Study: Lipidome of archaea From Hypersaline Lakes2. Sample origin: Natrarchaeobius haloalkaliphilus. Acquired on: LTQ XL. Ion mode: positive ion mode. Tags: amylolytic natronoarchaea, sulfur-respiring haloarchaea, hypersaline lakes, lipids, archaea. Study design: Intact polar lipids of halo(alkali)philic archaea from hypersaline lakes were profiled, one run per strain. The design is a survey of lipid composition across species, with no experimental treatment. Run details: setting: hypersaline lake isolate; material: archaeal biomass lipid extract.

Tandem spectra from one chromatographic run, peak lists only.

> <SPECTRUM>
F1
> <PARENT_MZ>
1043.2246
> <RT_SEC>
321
906.7690;38
792.8939;27
790.8322;32
788.6408;38
764.0880;27
735.0237;28
706.1838;48
676.9924;43
674.6349;29
672.5472;29
618.9302;37
614.5091;32
560.9860;42
556.4553;32
531.8787;37
502.9981;59
483.5008;28
474.0114;45
465.3798;60
444.7249;46
415.9382;53
407.2671;69
386.7594;60
357.6740;47
349.1457;54
328.7976;66
291.1267;81
233.2239;100
//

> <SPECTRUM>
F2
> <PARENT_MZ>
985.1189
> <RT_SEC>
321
846.7525;32
763.8568;28
732.5727;31
706.5424;25
677.0001;28
674.5189;30
672.5506;26
647.9502;27
619.6579;29
618.8754;27
614.5450;38
598.6100;33
590.2674;42
560.9155;44
532.4937;43
523.3340;40
502.8990;38
483.3643;25
473.9512;67
465.3962;45
444.9980;47
415.8734;38
407.3895;60
386.9305;69
349.1582;57
328.8188;58
291.2521;72
233.2210;100
//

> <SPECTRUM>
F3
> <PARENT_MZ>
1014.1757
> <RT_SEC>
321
1011.8259;83
851.0673;30
790.7042;30
763.8648;37
735.0585;35
732.6921;32
730.6622;53
706.2658;34
677.1361;35
672.5562;41
590.0349;44
561.0075;50
531.9568;51
523.3751;29
503.0967;47
474.0090;59
465.1508;70
445.1053;64
415.6586;51
407.2629;62
386.7411;48
357.8725;64
349.0967;44
299.8688;49
291.1782;70
270.7121;71
262.0661;35
233.2022;100
//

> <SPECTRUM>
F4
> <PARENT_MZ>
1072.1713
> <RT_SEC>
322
1069.8492;100
964.8091;36
848.8010;31
790.7962;51
732.7082;33
730.5947;35
677.1691;44
647.9329;37
619.0190;56
590.1035;34
561.0999;69
556.6945;35
540.6420;38
532.2645;55
503.2123;39
473.9952;40
464.9333;31
444.8456;30
415.9994;52
407.2001;60
386.9420;51
357.7266;44
348.9995;64
299.7102;77
291.2239;64
270.9145;38
241.7949;44
233.0782;95
//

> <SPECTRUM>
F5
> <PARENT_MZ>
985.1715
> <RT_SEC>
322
967.8686;31
947.6038;29
904.6623;28
846.6513;35
763.9600;26
734.8790;36
676.9721;34
672.4531;30
647.9432;56
619.0303;38
590.0489;51
560.8392;32
532.7090;27
531.9145;30
523.3889;34
503.0628;51
498.5195;26
482.5245;26
473.8654;37
465.3615;35
444.8070;41
415.8223;43
407.3266;68
357.7407;79
349.1871;60
291.2330;81
262.1949;37
233.1474;100
//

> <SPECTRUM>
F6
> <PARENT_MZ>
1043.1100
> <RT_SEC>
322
790.6536;31
788.6028;38
764.3661;37
732.6755;25
730.5981;24
677.1772;40
672.5005;28
648.1222;36
619.0943;38
590.3184;39
561.1589;47
532.0565;45
523.3025;32
503.4539;30
502.8061;44
482.4474;28
474.4968;28
465.3608;51
445.0425;73
424.4760;28
416.0244;39
407.2848;50
386.9693;51
367.4169;24
357.6896;48
349.2963;33
291.1355;75
233.1402;100
//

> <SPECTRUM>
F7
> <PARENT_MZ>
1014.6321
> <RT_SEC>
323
1011.8953;38
904.8079;22
763.9207;31
732.6321;26
677.0558;33
672.6024;43
647.9074;57
619.1508;36
614.5488;24
589.8280;27
561.4622;41
560.8315;33
532.0505;71
523.3514;28
503.5204;30
502.7491;29
473.8262;35
465.3300;40
444.7524;32
416.4943;24
407.2294;60
358.1234;46
357.2294;39
349.1483;43
328.7057;36
291.2708;63
262.1121;22
233.1709;100
//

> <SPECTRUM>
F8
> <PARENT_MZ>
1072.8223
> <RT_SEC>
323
1069.7966;75
822.1247;59
790.8350;48
788.6413;41
763.9924;54
735.0121;69
677.0771;61
672.6648;56
648.2820;58
619.2228;71
616.8645;48
614.6229;41
561.1759;76
532.0834;79
503.0127;60
483.3768;41
474.0198;67
465.2990;70
445.0044;51
416.0074;45
407.2742;65
386.8693;68
357.6729;100
349.0144;77
329.0703;66
291.0987;96
270.7411;60
233.0759;100
//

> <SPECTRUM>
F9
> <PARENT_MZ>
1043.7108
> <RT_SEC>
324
846.7791;27
790.7547;28
788.7104;34
730.5890;34
706.6296;27
705.7162;29
677.0804;27
647.8849;34
618.9008;38
590.6308;35
589.8229;28
561.1578;40
556.4258;32
540.6172;34
532.4800;31
523.2905;32
503.1006;57
473.7795;74
465.1810;42
444.8840;59
425.4323;28
415.7111;41
407.3007;45
386.7469;32
349.1429;57
291.2771;100
262.1535;33
233.2319;79
//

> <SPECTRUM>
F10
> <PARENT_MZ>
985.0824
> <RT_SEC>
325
846.6171;27
730.5807;31
705.8646;28
676.8441;29
672.4456;32
647.8712;33
619.2258;38
614.4188;27
590.6551;24
589.9059;40
560.8304;41
532.0255;40
523.1812;29
502.9399;39
498.4043;24
474.0582;59
465.3392;51
444.9650;41
415.9359;53
407.2187;56
386.7459;54
357.8751;57
349.1883;41
299.7140;60
291.1664;68
270.7355;68
262.1220;32
233.2122;100
//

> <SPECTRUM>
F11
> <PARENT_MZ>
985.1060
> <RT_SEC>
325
793.1964;32
764.1956;35
735.0998;36
706.1060;42
677.0408;48
672.5686;27
648.6705;24
619.2095;47
614.5844;24
590.0080;59
561.1302;56
531.8522;28
502.8789;30
482.3737;24
474.3751;34
465.2210;49
424.3337;26
415.8314;61
407.2776;70
386.9083;63
357.7809;82
349.0851;52
328.8753;61
308.3130;24
299.6834;82
291.1267;57
262.1944;41
233.0675;100
//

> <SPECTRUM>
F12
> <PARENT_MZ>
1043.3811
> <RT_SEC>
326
1026.3717;32
788.6705;31
734.9374;31
732.5853;31
730.6882;58
706.0767;56
676.9846;48
672.5910;52
648.6117;32
647.9348;31
619.0964;56
614.5500;42
589.9604;53
560.7236;43
540.5704;33
523.2210;49
503.4699;33
502.8582;41
465.3295;54
444.9079;62
425.4686;34
415.9713;69
407.1653;79
387.4188;33
386.6724;54
349.1430;63
291.0865;96
233.1019;100
//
